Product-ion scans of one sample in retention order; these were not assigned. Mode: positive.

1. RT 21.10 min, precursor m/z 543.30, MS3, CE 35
<pre>
166.933 39
199.078 20
226.212 252
232.125 86
244.196 183
250.193 274
282.250 73
340.235 999
342.043 35
351.128 707
358.156 83
358.988 48
453.217 824
471.470 235
483.124 56
500.181 48
525.312 119
</pre>

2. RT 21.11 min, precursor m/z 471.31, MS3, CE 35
<pre>
225.944 35
230.239 95
244.080 183
250.305 123
268.104 999
</pre>

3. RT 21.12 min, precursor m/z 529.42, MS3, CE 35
<pre>
241.201 665
242.270 48
251.206 21
252.019 23
269.137 469
270.033 110
280.276 51
287.110 100
354.077 197
354.683 16
364.283 33
381.743 57
382.381 999
384.136 38
400.433 380
511.317 193
512.381 94
513.435 22
</pre>

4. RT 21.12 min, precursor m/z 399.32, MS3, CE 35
<pre>
157.000 71
241.195 78
269.052 45
286.204 204
371.392 999
381.420 131
</pre>

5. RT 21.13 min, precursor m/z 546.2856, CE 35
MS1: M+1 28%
<pre>
241.262 93
252.087 18
269.119 135
286.207 95
340.210 13
354.335 40
371.347 166
381.348 46
382.310 173
399.321 216
400.338 80
417.366 163
487.312 25
500.509 23
511.403 29
528.548 227
529.367 999
530.412 104
</pre>

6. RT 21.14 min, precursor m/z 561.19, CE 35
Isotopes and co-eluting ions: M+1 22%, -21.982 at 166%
<pre>
244.101 25
268.039 11
340.212 248
351.223 34
358.239 46
400.052 14
444.109 11
453.228 29
460.209 103
471.265 187
472.190 18
489.219 122
490.420 12
543.276 999
544.292 22
</pre>

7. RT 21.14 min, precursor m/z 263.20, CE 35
<pre>
119.952 393
132.122 817
145.037 169
162.878 172
165.866 340
173.934 151
179.216 215
181.082 350
217.146 586
218.208 119
221.956 999
245.848 682
254.250 310
</pre>

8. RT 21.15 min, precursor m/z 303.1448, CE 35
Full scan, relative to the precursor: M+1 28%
<pre>
110.021 60
137.829 44
156.038 35
257.255 47
285.279 999
</pre>

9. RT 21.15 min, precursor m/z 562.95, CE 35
<pre>
316.372 34
340.183 79
341.142 228
359.114 64
370.898 32
431.247 29
446.927 29
461.253 69
471.175 31
472.349 225
489.323 70
490.290 100
502.280 45
516.250 56
517.832 41
524.957 51
544.295 999
545.332 330
</pre>

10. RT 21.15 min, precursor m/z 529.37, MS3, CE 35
<pre>
191.158 48
198.752 38
209.287 54
225.321 46
226.235 140
240.580 48
241.231 916
252.142 128
269.205 999
270.179 106
286.272 38
354.516 88
365.267 26
382.313 893
400.303 443
416.466 66
423.394 22
511.246 181
</pre>

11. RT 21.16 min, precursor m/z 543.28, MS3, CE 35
<pre>
226.204 96
244.216 269
249.872 72
262.228 29
268.167 43
325.523 40
340.258 435
351.209 514
357.614 17
358.241 111
453.287 999
463.527 37
471.159 315
483.381 17
525.620 34
526.409 41
</pre>

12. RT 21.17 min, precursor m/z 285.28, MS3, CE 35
<pre>
82.784 12
109.952 155
137.945 99
166.034 296
175.002 16
212.175 369
224.138 21
239.360 16
240.033 178
241.126 10
242.241 15
257.147 999
267.343 54
268.137 737
</pre>

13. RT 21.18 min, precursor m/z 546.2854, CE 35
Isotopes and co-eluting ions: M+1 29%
<pre>
227.180 58
241.172 178
254.312 23
255.316 23
261.270 29
269.204 132
286.248 89
371.417 121
381.338 123
382.396 134
383.345 49
399.352 378
400.415 79
417.350 195
511.441 95
528.532 266
529.487 999
530.596 102
</pre>

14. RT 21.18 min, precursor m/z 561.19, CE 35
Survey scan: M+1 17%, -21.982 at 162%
<pre>
244.184 50
250.105 41
340.265 292
358.232 58
369.298 13
400.151 11
453.353 31
456.464 12
460.293 53
471.302 128
489.359 207
496.510 21
518.597 10
543.255 999
544.046 36
</pre>

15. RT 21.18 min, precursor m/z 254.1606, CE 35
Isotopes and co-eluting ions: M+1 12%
<pre>
167.074 20
194.182 426
195.133 999
196.090 636
212.140 22
213.114 38
220.075 13
237.088 212
238.123 380
</pre>

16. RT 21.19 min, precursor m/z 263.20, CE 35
<pre>
131.953 835
134.922 78
137.028 82
172.945 44
184.867 133
217.241 96
222.130 999
245.300 661
247.287 133
</pre>

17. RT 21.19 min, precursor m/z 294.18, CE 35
<pre>
83.924 11
129.037 249
147.045 38
231.219 64
248.002 46
258.199 17
276.162 999
277.269 169
</pre>

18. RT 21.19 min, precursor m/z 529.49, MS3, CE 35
<pre>
209.311 88
234.149 179
241.060 401
269.127 999
287.250 171
354.405 354
372.276 51
382.216 428
383.230 92
393.202 113
400.350 730
494.861 159
511.766 393
512.704 58
</pre>

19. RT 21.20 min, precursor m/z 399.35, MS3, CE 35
<pre>
241.221 126
269.260 41
275.387 212
286.406 202
287.122 128
371.379 999
</pre>

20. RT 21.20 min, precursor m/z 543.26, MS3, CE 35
<pre>
244.014 234
297.309 70
316.453 58
340.299 343
351.145 937
442.525 117
453.053 999
471.280 189
472.363 51
</pre>

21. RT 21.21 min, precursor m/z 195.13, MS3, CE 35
<pre>
70.059 12
97.029 17
97.980 61
124.990 108
125.798 10
152.999 24
167.009 999
167.960 11
177.152 15
</pre>

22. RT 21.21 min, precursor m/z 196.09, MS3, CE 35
<pre>
70.022 23
71.040 12
98.088 54
98.947 39
125.014 17
126.006 85
153.910 11
166.927 94
168.072 999
</pre>

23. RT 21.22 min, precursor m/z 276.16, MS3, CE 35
<pre>
129.007 18
132.059 44
210.056 73
230.209 216
231.219 37
248.078 312
258.127 999
259.133 137
</pre>

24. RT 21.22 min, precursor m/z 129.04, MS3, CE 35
<pre>
83.989 999
101.070 200
110.868 59
</pre>

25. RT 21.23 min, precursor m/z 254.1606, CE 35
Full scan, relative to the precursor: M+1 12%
<pre>
194.111 456
195.098 999
196.072 521
212.234 28
213.198 22
220.112 31
221.179 30
237.130 343
238.198 298
</pre>

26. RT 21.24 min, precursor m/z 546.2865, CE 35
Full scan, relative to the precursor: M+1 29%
<pre>
241.140 75
251.020 48
254.305 23
255.296 34
269.112 140
286.302 180
371.373 187
381.364 36
382.281 104
399.349 292
400.235 120
417.339 264
500.325 37
508.115 34
511.440 63
528.549 315
529.394 999
530.452 121
</pre>

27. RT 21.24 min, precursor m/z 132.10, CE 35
<pre>
86.016 999
</pre>

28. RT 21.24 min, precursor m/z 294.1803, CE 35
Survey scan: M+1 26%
<pre>
84.079 12
129.083 284
147.114 26
231.159 178
248.163 23
258.113 15
259.241 11
276.130 999
277.173 220
</pre>

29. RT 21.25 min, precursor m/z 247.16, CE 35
<pre>
84.012 34
118.045 18
129.053 999
130.048 65
138.891 16
147.078 322
184.164 21
187.164 59
188.075 10
212.131 42
213.033 43
229.123 861
230.143 89
</pre>

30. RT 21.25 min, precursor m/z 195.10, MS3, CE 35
<pre>
96.988 14
97.914 80
124.978 108
153.034 12
167.021 999
177.187 13
</pre>

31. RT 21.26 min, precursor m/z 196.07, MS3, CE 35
<pre>
69.931 12
98.054 74
99.025 58
125.006 65
126.000 75
153.928 16
167.031 90
168.082 999
</pre>

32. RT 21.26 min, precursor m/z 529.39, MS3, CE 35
<pre>
209.216 19
241.189 50
242.364 253
269.093 999
354.381 83
364.196 23
381.220 39
382.304 876
383.056 209
398.141 84
399.115 25
400.337 284
401.260 37
466.527 26
511.363 87
</pre>

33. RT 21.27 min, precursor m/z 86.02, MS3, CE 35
<pre>
68.985 999
</pre>

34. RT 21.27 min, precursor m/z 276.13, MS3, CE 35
<pre>
128.996 23
132.022 32
144.081 21
186.058 20
210.065 147
230.222 212
231.167 23
247.997 353
258.176 999
259.294 153
</pre>

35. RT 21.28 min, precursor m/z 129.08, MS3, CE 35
<pre>
83.988 999
100.890 176
111.088 22
</pre>

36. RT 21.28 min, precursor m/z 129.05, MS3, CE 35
<pre>
83.952 999
101.030 217
</pre>

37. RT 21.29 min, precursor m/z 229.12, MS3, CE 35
<pre>
128.985 999
183.070 43
187.335 24
211.076 13
</pre>

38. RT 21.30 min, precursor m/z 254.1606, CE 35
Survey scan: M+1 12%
<pre>
194.090 604
195.047 999
212.173 47
220.209 46
237.094 505
</pre>

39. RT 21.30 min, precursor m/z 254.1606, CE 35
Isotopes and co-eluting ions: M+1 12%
<pre>
194.100 527
195.079 999
196.173 336
212.157 50
213.095 15
220.118 37
221.239 16
237.129 394
238.130 195
</pre>

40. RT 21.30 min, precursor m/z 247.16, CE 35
<pre>
83.962 47
101.096 13
110.124 10
113.984 11
115.935 30
118.057 20
129.059 999
130.130 46
146.950 393
147.998 19
156.915 11
175.162 16
184.049 55
200.920 23
211.219 19
213.028 11
229.178 973
230.092 98
</pre>

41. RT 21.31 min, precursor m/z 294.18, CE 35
<pre>
84.012 15
129.033 425
231.186 278
276.141 999
277.253 329
</pre>

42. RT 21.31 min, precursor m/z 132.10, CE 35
<pre>
85.910 999
</pre>

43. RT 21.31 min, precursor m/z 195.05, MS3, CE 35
<pre>
69.876 14
98.023 82
124.962 138
152.870 18
166.161 22
167.060 999
</pre>

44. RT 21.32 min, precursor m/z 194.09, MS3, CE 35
<pre>
69.965 27
97.015 69
125.026 47
166.168 999
176.077 47
177.058 27
</pre>

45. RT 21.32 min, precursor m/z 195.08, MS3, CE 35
<pre>
69.999 16
97.069 12
98.001 85
124.956 122
150.032 11
167.038 999
</pre>

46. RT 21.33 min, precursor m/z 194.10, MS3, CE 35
<pre>
69.897 19
97.022 87
125.098 37
149.128 14
166.110 999
176.158 22
177.032 31
</pre>

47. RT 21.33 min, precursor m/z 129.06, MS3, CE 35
<pre>
83.919 999
100.844 113
111.011 92
</pre>

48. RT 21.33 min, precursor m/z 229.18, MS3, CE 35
<pre>
83.943 11
129.061 999
183.165 21
</pre>

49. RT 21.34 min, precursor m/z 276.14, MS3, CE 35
<pre>
88.052 17
129.285 35
131.909 47
210.196 78
230.197 202
231.225 37
248.097 265
258.116 999
259.226 143
</pre>

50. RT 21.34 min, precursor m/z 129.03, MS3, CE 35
<pre>
75.607 36
83.957 999
100.877 67
111.180 46
</pre>

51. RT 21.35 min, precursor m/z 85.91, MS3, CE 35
<pre>
68.978 999
</pre>

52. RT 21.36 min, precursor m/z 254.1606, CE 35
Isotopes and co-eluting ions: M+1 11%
<pre>
166.169 12
194.098 665
195.082 999
212.165 47
220.225 41
237.096 532
</pre>

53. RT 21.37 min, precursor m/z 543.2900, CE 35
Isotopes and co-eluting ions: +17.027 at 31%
<pre>
254.215 999
297.267 12
355.178 26
360.231 34
364.295 13
382.300 23
383.369 17
412.408 25
437.793 12
453.405 126
454.415 123
506.851 225
524.309 18
525.966 27
</pre>

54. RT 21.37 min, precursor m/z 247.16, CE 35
<pre>
84.053 15
118.048 56
124.889 18
128.986 998
130.020 68
147.057 382
187.082 13
229.146 999
</pre>

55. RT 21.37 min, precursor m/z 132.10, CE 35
<pre>
85.927 999
</pre>

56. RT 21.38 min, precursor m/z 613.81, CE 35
<pre>
431.066 400
467.771 999
534.091 191
577.211 707
595.379 190
</pre>

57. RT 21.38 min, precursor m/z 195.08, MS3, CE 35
<pre>
69.990 14
98.073 70
125.047 128
152.926 16
167.075 999
</pre>

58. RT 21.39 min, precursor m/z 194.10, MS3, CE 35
<pre>
69.887 23
97.044 105
124.917 57
149.067 12
166.067 999
167.132 11
176.185 28
177.056 37
</pre>

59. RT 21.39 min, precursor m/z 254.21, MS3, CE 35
<pre>
165.923 16
194.006 695
195.066 999
209.139 11
212.220 87
220.178 47
226.286 24
237.134 472
</pre>

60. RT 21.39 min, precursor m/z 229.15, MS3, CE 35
<pre>
84.021 21
114.942 14
129.088 999
139.200 34
184.089 20
187.066 19
</pre>

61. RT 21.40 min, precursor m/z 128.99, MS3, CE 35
<pre>
83.972 999
111.074 107
</pre>

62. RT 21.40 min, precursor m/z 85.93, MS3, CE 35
<pre>
68.791 999
</pre>

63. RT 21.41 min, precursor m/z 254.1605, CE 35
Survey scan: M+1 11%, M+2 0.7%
<pre>
194.155 678
195.094 999
212.085 48
220.153 44
237.154 555
</pre>

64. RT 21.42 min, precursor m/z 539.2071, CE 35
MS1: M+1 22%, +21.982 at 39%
<pre>
210.075 16
318.049 388
336.292 69
413.323 36
431.297 19
449.411 21
502.855 20
521.090 999
</pre>

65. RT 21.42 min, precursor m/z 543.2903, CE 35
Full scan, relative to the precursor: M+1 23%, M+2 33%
<pre>
205.138 17
254.163 999
293.238 11
318.069 11
360.324 28
364.255 34
382.320 55
383.221 23
398.984 10
408.068 13
409.325 19
453.362 110
454.345 61
477.799 12
504.923 11
506.741 288
517.501 10
</pre>

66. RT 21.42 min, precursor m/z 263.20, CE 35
<pre>
137.006 249
166.070 192
172.924 95
201.912 224
217.036 60
221.757 67
227.063 90
235.143 115
243.266 296
244.956 999
246.074 442
</pre>

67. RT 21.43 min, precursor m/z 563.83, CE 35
<pre>
254.192 64
352.160 426
428.791 47
432.004 47
493.120 339
518.303 286
519.935 47
527.266 56
545.325 999
546.017 94
548.329 195
</pre>

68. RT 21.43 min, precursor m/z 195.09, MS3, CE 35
<pre>
69.970 11
97.890 60
125.058 149
152.882 21
167.067 999
</pre>

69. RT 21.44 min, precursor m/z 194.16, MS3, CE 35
<pre>
69.997 23
96.895 95
125.028 42
149.033 18
150.912 11
166.096 999
167.061 40
176.086 43
177.069 45
</pre>

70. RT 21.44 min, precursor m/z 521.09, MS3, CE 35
<pre>
167.893 80
186.140 15
192.023 32
204.157 88
210.157 187
228.062 123
293.982 64
318.185 999
330.232 26
336.106 83
353.111 56
354.123 54
371.114 38
372.155 116
413.228 77
431.122 139
459.062 34
503.104 16
</pre>

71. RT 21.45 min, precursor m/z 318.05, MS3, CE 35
<pre>
125.859 90
150.209 94
168.045 314
228.050 999
</pre>

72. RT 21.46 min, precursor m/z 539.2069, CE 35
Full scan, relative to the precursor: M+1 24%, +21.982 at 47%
<pre>
210.106 25
228.045 35
318.115 568
336.108 66
372.139 17
413.243 30
431.058 42
520.514 78
521.126 999
</pre>

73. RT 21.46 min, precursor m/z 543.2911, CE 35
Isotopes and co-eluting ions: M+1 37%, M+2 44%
<pre>
193.916 12
194.943 12
237.010 10
254.110 999
294.188 11
360.281 39
382.396 23
383.080 16
409.015 11
435.320 18
453.312 188
454.292 85
506.236 83
506.957 286
524.522 16
</pre>

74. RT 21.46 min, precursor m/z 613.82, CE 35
<pre>
482.152 260
514.683 421
534.596 136
604.022 999
</pre>

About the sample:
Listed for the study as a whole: food metagenome, blank sample
Acquired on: LTQ-FT (Thermo Fisher Scientific)
This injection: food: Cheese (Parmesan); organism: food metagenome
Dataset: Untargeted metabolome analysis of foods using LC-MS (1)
